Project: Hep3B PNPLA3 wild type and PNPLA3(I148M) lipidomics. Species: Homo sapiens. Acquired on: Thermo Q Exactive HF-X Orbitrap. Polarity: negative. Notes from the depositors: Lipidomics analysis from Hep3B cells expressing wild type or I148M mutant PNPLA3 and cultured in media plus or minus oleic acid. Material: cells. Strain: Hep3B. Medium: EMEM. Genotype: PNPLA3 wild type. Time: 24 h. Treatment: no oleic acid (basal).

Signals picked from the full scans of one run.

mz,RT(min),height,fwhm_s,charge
875.5078,9.23,7.3e4,8,-
248.9526,9.23,6.1e4,18,-
795.5882,9.24,1.9e5,31,-
844.5699,9.24,7.3e4,13,-
211.0972,9.24,6.3e4,5,-
333.0950,9.24,4.1e4,9,-
770.5751,9.25,2.9e5,42,1
749.5977,9.25,1.7e5,29,-
792.5399,9.25,5.7e4,22,-
230.9860,9.25,4.7e4,16,-
802.4643,9.27,1.6e5,6,-
769.5039,9.27,1.5e5,6,1
236.1051,9.27,6.7e4,14,-
869.5736,9.27,6.7e4,11,-
859.5279,9.27,5.0e4,10,-
784.5192,9.27,4.4e4,5,-
684.4616,9.27,3.9e4,5,-
791.6112,9.27,3.8e4,7,-
214.5223,9.29,1.2e5,11,-
716.5321,9.29,1.0e5,10,1
203.0597,9.29,4.6e4,55,-
678.4715,9.30,7.5e4,15,-
239.1286,9.30,4.9e4,8,-
868.5715,9.32,1.2e5,13,-
629.4426,9.32,5.8e4,5,-
401.0822,9.32,4.7e4,6,-
483.4424,9.32,4.3e4,7,-
804.5196,9.33,2.0e5,12,1
634.4456,9.33,1.8e5,9,1
657.4989,9.33,9.6e4,7,-
885.4911,9.33,8.6e4,14,-
788.5249,9.33,6.3e4,13,-
590.4192,9.33,5.8e4,5,-
916.5327,9.34,1.1e5,20,1
559.4006,9.34,7.4e4,5,-
1054.6534,9.36,2.3e5,7,1
878.4718,9.36,1.1e5,19,-
227.0923,9.36,4.3e4,25,-
1014.4460,9.38,5.8e4,7,-
757.4839,9.38,4.8e4,4,-
884.4881,9.39,1.8e5,9,-
952.4762,9.39,9.4e4,18,-
946.4587,9.39,5.1e4,8,-
1020.4640,9.39,4.8e4,13,-
831.5037,9.40,2.3e5,6,1
214.5246,9.40,1.4e5,5,-
239.0923,9.40,6.0e4,19,-
248.9677,9.40,5.6e4,28,-
839.5453,9.40,4.6e4,13,-
742.5816,9.40,4.2e4,9,-
210.8837,9.40,4.2e4,14,-
210.9688,9.40,3.9e4,7,-
1585.0310,9.42,8.3e4,4,-
730.4671,9.42,8.0e4,11,-
216.8792,9.42,6.7e4,11,-
1464.0085,9.42,6.6e4,7,1
313.2384,9.42,5.1e4,20,-
271.2281,9.42,4.0e4,6,-
229.1442,9.42,3.6e4,9,-
828.4798,9.43,3.4e5,7,1
1287.7441,9.43,2.8e5,7,1
1017.4932,9.43,1.7e5,5,-
812.5858,9.43,1.1e5,41,-
925.5805,9.43,7.2e4,12,-
682.6197,9.43,6.1e4,11,-
897.4705,9.43,6.0e4,4,-
1085.4809,9.43,5.9e4,5,-
797.5350,9.45,2.5e5,12,-
811.5099,9.45,1.5e5,5,-
297.1623,9.45,6.2e4,7,-
829.5923,9.45,6.1e4,30,-
895.5352,9.45,5.3e4,10,-
242.1760,9.45,5.2e4,11,-
742.5497,9.47,1.8e5,9,-
810.5057,9.47,1.7e5,5,-
746.5093,9.47,8.8e4,13,-
1011.4789,9.47,8.8e4,5,-
890.4509,9.47,8.2e4,10,-
918.5480,9.47,7.0e4,7,-
797.6002,9.47,6.0e4,30,-
748.6158,9.47,5.2e4,12,-
527.4676,9.47,4.1e4,10,-
754.5043,9.48,1.5e5,6,1
738.5096,9.48,1.2e5,13,1
794.4998,9.48,6.4e4,9,-
483.4420,9.48,5.8e4,5,-
250.1447,9.48,5.3e4,26,-
924.5762,9.49,1.3e5,12,-
792.5406,9.49,5.2e4,12,-
791.6135,9.49,4.0e4,7,-
866.5170,9.51,1.6e5,12,1
786.5309,9.51,8.4e4,15,1
1043.5100,9.51,8.2e4,5,-
750.6048,9.51,8.1e4,26,-
369.3373,9.51,7.2e4,10,-
1478.0433,9.51,5.7e4,7,1
799.5775,9.51,5.2e4,7,-
243.1600,9.51,5.1e4,7,-
694.5032,9.51,5.0e4,12,-
975.5216,9.52,1.6e5,8,1
302.8275,9.52,4.3e4,7,-
715.5122,9.54,1.1e5,19,-
743.5518,9.54,7.2e4,7,-
908.5915,9.54,5.8e4,6,-
819.5172,9.54,5.1e4,6,-
1611.0414,9.54,4.5e4,6,-
294.9821,9.54,3.7e4,5,-
842.5165,9.55,3.4e5,18,-
756.4824,9.55,7.4e4,21,-
715.6122,9.55,6.6e4,32,-
680.4666,9.57,2.3e5,8,1
652.4562,9.57,1.8e5,10,1
608.4514,9.57,6.6e4,5,-
214.5234,9.58,1.2e5,6,-
233.1544,9.58,6.3e4,16,-
230.9860,9.58,5.0e4,5,-
721.5509,9.60,2.0e5,10,1
706.4670,9.60,1.6e5,8,1
744.5195,9.60,8.5e4,14,-
734.5075,9.60,8.2e4,9,-
210.9687,9.60,4.9e4,5,-
896.4679,9.62,1.1e5,8,1
874.4837,9.62,8.1e4,8,-
875.4890,9.62,7.6e4,7,-
964.4550,9.62,7.5e4,7,-
890.4502,9.62,7.1e4,7,-
736.5857,9.62,5.3e4,27,-
714.5084,9.63,2.4e5,22,-
869.5196,9.63,1.2e5,5,1
778.4646,9.63,1.1e5,6,-
1537.0322,9.63,6.7e4,4,-
812.5442,9.63,6.5e4,13,-
359.0710,9.63,3.9e4,12,-
843.5202,9.64,2.0e5,15,1
733.5042,9.64,1.9e5,8,-
910.5034,9.64,8.5e4,15,1
509.4938,9.64,3.7e4,9,-
892.5320,9.66,1.9e5,11,1
780.5186,9.66,8.5e4,12,-
960.5185,9.66,7.4e4,5,-
825.5021,9.66,5.2e4,6,-
398.3719,9.66,3.6e4,11,-
795.5194,9.67,2.5e5,8,1
978.4932,9.67,5.6e4,9,-
294.1794,9.67,4.9e4,20,-
242.1758,9.67,4.8e4,9,-
813.5513,9.67,4.6e4,4,-
227.0922,9.67,4.2e4,14,-
1563.0433,9.69,6.4e4,4,-
248.9526,9.69,5.5e4,14,-
854.4954,9.70,1.4e5,7,1
901.5058,9.70,1.1e5,6,-
773.5192,9.72,2.4e5,12,-
951.2348,9.72,1.7e5,5,1
782.4982,9.72,8.4e4,17,-
223.0281,9.72,6.2e4,11,-
871.5358,9.73,1.2e5,14,-
796.5907,9.73,8.7e4,12,-
242.9944,9.73,8.5e4,8,-
770.5374,9.73,6.3e4,8,-
1274.7564,9.75,1.3e5,8,-
1061.4809,9.75,8.7e4,7,-
793.5035,9.76,1.8e5,7,-
222.8777,9.76,1.6e5,14,-
857.9878,9.76,1.5e5,5,-
987.4761,9.76,1.5e5,5,-
214.1346,9.76,1.5e5,142,-
743.5951,9.76,1.1e5,15,-
202.9283,9.76,8.7e4,7,-
302.8278,9.76,7.3e4,8,-
214.3852,9.76,6.9e4,4,-
1716.0433,9.78,3.3e5,4,1
993.4942,9.78,2.4e5,6,1
249.9778,9.78,2.0e5,18,-
1595.0177,9.78,1.6e5,4,1
727.5999,9.78,1.3e5,14,-
1038.6608,9.78,1.2e5,4,-
214.3796,9.78,9.4e4,4,-
221.1544,9.78,7.6e4,27,-
1225.7423,9.79,1.6e5,8,1
1587.0496,9.79,1.4e5,8,1
573.4162,9.79,1.4e5,8,-
1339.7335,9.79,1.1e5,11,1
210.8836,9.79,8.1e4,9,-
233.9301,9.79,6.8e4,20,-
232.9309,9.79,6.2e4,13,-
737.5772,9.79,6.2e4,13,-
804.4800,9.81,3.2e5,7,1
1742.0608,9.81,2.9e5,4,1
797.5351,9.81,2.7e5,23,-
481.3321,9.81,2.0e5,15,-
907.5341,9.81,1.6e5,6,-
241.9959,9.81,1.4e5,12,-
732.4449,9.81,8.7e4,7,-
1771.0829,9.82,1.0e5,7,-
236.1051,9.82,9.4e4,12,-
762.5330,9.82,8.1e4,7,-
233.1542,9.82,7.9e4,9,-
735.4927,9.82,7.2e4,21,-
760.5243,9.84,3.4e5,10,-
900.5767,9.84,3.3e5,14,1
299.9190,9.84,2.8e5,21,-
473.2825,9.84,2.4e5,16,1
214.5185,9.84,2.4e5,15,-
1621.0345,9.84,1.5e5,4,1
728.6037,9.84,1.1e5,10,-
861.5925,9.84,1.0e5,9,-
302.8317,9.84,9.7e4,20,-
220.8833,9.84,9.6e4,10,-
294.1791,9.84,8.9e4,9,-
219.8783,9.84,7.9e4,12,-
297.1622,9.84,6.9e4,25,-
762.6003,9.85,3.2e5,15,1
820.5162,9.85,3.0e5,14,-
727.6481,9.85,1.5e5,12,-
212.9104,9.85,1.3e5,18,-
397.3685,9.85,1.3e5,23,-
1613.0664,9.85,1.0e5,7,-
876.9212,9.85,9.5e4,9,-
892.2551,9.85,8.3e4,9,-
885.0069,9.85,7.6e4,6,-
220.8893,9.85,7.6e4,9,-
891.2345,9.87,1.5e5,8,-
875.9344,9.87,1.5e5,9,-
1640.0825,9.87,8.8e4,5,-
221.1400,9.87,5.9e4,6,-
883.4325,9.88,3.2e5,6,1
1013.4928,9.88,2.3e5,10,1
839.6193,9.88,1.1e5,19,1
1790.0583,9.88,9.2e4,5,1
221.1346,9.88,6.7e4,7,-
819.5191,9.90,3.4e5,9,-
883.0413,9.90,1.5e5,9,-
1087.4944,9.90,1.4e5,10,-
884.0030,9.90,1.3e5,9,-
895.5345,9.90,1.0e5,7,-
715.6126,9.90,7.1e4,8,-
216.8791,9.90,6.3e4,10,-
796.5923,9.90,5.9e4,12,-
744.5973,9.90,5.4e4,10,-
236.9297,9.90,5.2e4,18,-
527.4668,9.91,6.7e4,5,-
211.0971,9.91,6.4e4,12,-
764.6079,9.93,4.9e4,5,-
922.6112,9.94,2.1e5,10,1
228.9054,9.94,8.7e4,13,-
806.5362,9.94,5.8e4,8,-
748.6194,9.94,5.6e4,4,-
896.5376,9.94,5.6e4,8,-
833.4733,9.94,4.8e4,9,-
816.5023,9.96,8.5e4,10,-
850.4858,9.96,8.3e4,10,-
829.5928,9.96,6.1e4,9,-
743.6345,9.96,5.4e4,5,-
901.5060,9.96,4.9e4,5,-
754.4645,9.97,1.1e5,27,1
271.0160,9.97,9.1e4,12,-
936.5206,9.97,6.4e4,5,-
756.5192,9.97,4.5e4,6,-
728.6038,9.97,3.7e4,6,-
763.5624,9.99,3.5e5,6,1
911.5570,9.99,2.4e5,11,-
868.5331,9.99,1.6e5,17,1
740.5252,9.99,1.2e5,19,1
242.9433,9.99,1.0e5,59,-
805.4808,9.99,9.8e4,5,-
664.4777,9.99,9.2e4,6,-
872.4685,9.99,8.7e4,7,-
866.4501,9.99,6.2e4,6,-
677.4964,9.99,5.0e4,10,-
718.4828,10.00,2.1e5,7,-
300.0964,10.00,6.4e4,12,-
767.5286,10.00,5.1e4,8,-
749.6019,10.00,5.1e4,10,-
910.5051,10.00,4.8e4,13,-
329.0326,10.02,6.8e4,13,-
780.4804,10.03,1.6e5,10,1
676.4930,10.03,1.4e5,11,-
747.5641,10.03,5.6e4,10,-
224.8800,10.03,4.5e4,12,-
761.4951,10.05,9.4e4,11,-
927.5221,10.05,5.4e4,6,-
766.5628,10.05,4.4e4,5,-
529.3901,10.06,8.4e4,9,-
766.5280,10.08,1.1e5,17,-
1068.6051,10.08,5.7e4,5,-
229.1444,10.08,4.1e4,9,-
736.5875,10.08,4.0e4,5,-
730.5478,10.09,1.6e5,8,1
830.4965,10.09,1.1e5,10,-
1297.7650,10.09,9.0e4,7,1
1110.6924,10.09,7.5e4,12,-
495.4783,10.09,5.1e4,10,-
831.6473,10.09,4.8e4,10,-
1022.4915,10.11,8.8e4,12,-
785.5370,10.11,8.7e4,8,-
242.1760,10.11,5.9e4,23,-
486.9970,10.11,5.9e4,13,-
954.5036,10.12,1.7e5,11,1
759.5640,10.12,1.7e5,11,1
825.6403,10.12,1.4e5,5,-
1028.5080,10.12,9.1e4,12,1
825.0043,10.12,8.8e4,7,-
908.5069,10.12,7.3e4,11,-
1554.0727,10.12,7.1e4,12,-
239.0922,10.12,6.2e4,19,-
939.5294,10.12,6.0e4,7,-
206.3921,10.12,4.7e4,9,-
845.5194,10.14,3.3e5,6,1
1604.0914,10.14,2.7e5,8,1
960.5201,10.14,2.5e5,12,1
825.4789,10.14,1.6e5,7,-
824.1076,10.14,1.3e5,8,-
814.5180,10.14,9.7e4,10,-
206.3875,10.14,5.0e4,9,-
824.4547,10.15,2.8e5,12,1
206.1359,10.15,9.0e4,15,-
206.1416,10.15,8.3e4,12,-
619.4667,10.15,7.4e4,13,-
1672.0805,10.15,6.7e4,5,-
877.5790,10.15,5.0e4,11,-
817.6919,10.17,1.2e5,9,-
831.4904,10.17,1.2e5,10,-
1630.1065,10.17,1.0e5,6,1
1848.2127,10.17,7.9e4,7,1
938.5262,10.17,7.6e4,12,-
1109.6966,10.17,7.4e4,8,-
818.6783,10.17,6.1e4,6,-
1023.4957,10.17,6.1e4,6,-
206.0131,10.17,4.4e4,6,-
1022.6623,10.18,3.3e5,8,1
796.5167,10.18,2.3e5,13,1
830.5191,10.18,1.2e5,10,-
835.5313,10.19,3.3e5,13,-
1555.0732,10.19,6.2e4,7,-
927.5956,10.19,4.2e4,11,-
795.5189,10.21,2.3e5,11,-
1136.6564,10.21,2.2e5,6,1
244.9852,10.21,1.5e5,171,-
681.6161,10.21,4.3e4,5,-
918.5489,10.23,2.9e5,15,1
271.0158,10.23,5.9e4,6,-
239.1289,10.23,4.9e4,7,-
551.4793,10.23,4.9e4,11,-
986.5360,10.24,1.0e5,9,-
703.5128,10.24,6.5e4,11,-
495.4785,10.24,5.8e4,20,-
211.0971,10.24,4.3e4,8,-
921.5516,10.25,1.0e5,4,1
1542.0544,10.27,1.4e5,10,1
1516.0372,10.27,1.3e5,7,1
344.9791,10.27,8.9e4,83,-
823.5494,10.29,2.9e5,12,-
785.5160,10.29,1.9e5,10,-
239.0923,10.29,6.5e4,9,-
872.4680,10.30,1.5e5,8,-
736.8619,10.30,9.8e4,9,-
1500.0038,10.30,8.6e4,5,-
848.5515,10.31,2.1e5,8,-
214.5137,10.31,1.7e5,21,-
866.4497,10.31,1.1e5,7,1
730.7016,10.31,6.1e4,4,-
313.2385,10.31,5.3e4,21,-
297.1623,10.33,7.6e4,23,-
1568.0733,10.33,6.7e4,9,-
1502.0105,10.33,5.8e4,4,-
908.6228,10.34,7.8e4,6,-
771.5193,10.36,2.7e5,11,1
815.5089,10.36,8.6e4,14,1
1519.0523,10.36,7.8e4,8,-
893.4685,10.36,5.9e4,4,-
898.4832,10.37,1.8e5,10,1
927.5219,10.37,1.5e5,6,-
1526.0203,10.37,1.3e5,9,1
1544.0632,10.37,8.5e4,10,-
745.5503,10.37,5.3e4,14,-
800.6094,10.39,2.5e5,13,-
708.5189,10.39,1.4e5,15,-
860.5871,10.39,1.3e5,22,-
816.6558,10.39,1.1e5,13,-
762.8917,10.39,1.0e5,7,-
966.4695,10.39,8.7e4,4,-
798.5632,10.39,8.1e4,4,-
756.4082,10.39,7.5e4,8,-
768.6816,10.39,7.1e4,8,-
960.4557,10.39,5.9e4,6,-
845.5978,10.40,2.0e5,11,-
735.5824,10.40,1.7e5,14,-
892.4662,10.40,1.3e5,11,-
762.1107,10.40,8.4e4,6,-
823.5303,10.40,7.1e4,12,-
728.6030,10.40,5.7e4,14,-
236.9298,10.40,5.5e4,8,-
242.1760,10.40,5.5e4,7,-
849.5418,10.42,9.7e4,7,-
233.9304,10.42,5.7e4,19,-
544.4504,10.43,9.8e4,8,-
694.4820,10.43,9.1e4,7,-
729.6457,10.43,6.2e4,7,-
454.4347,10.43,5.5e4,9,-
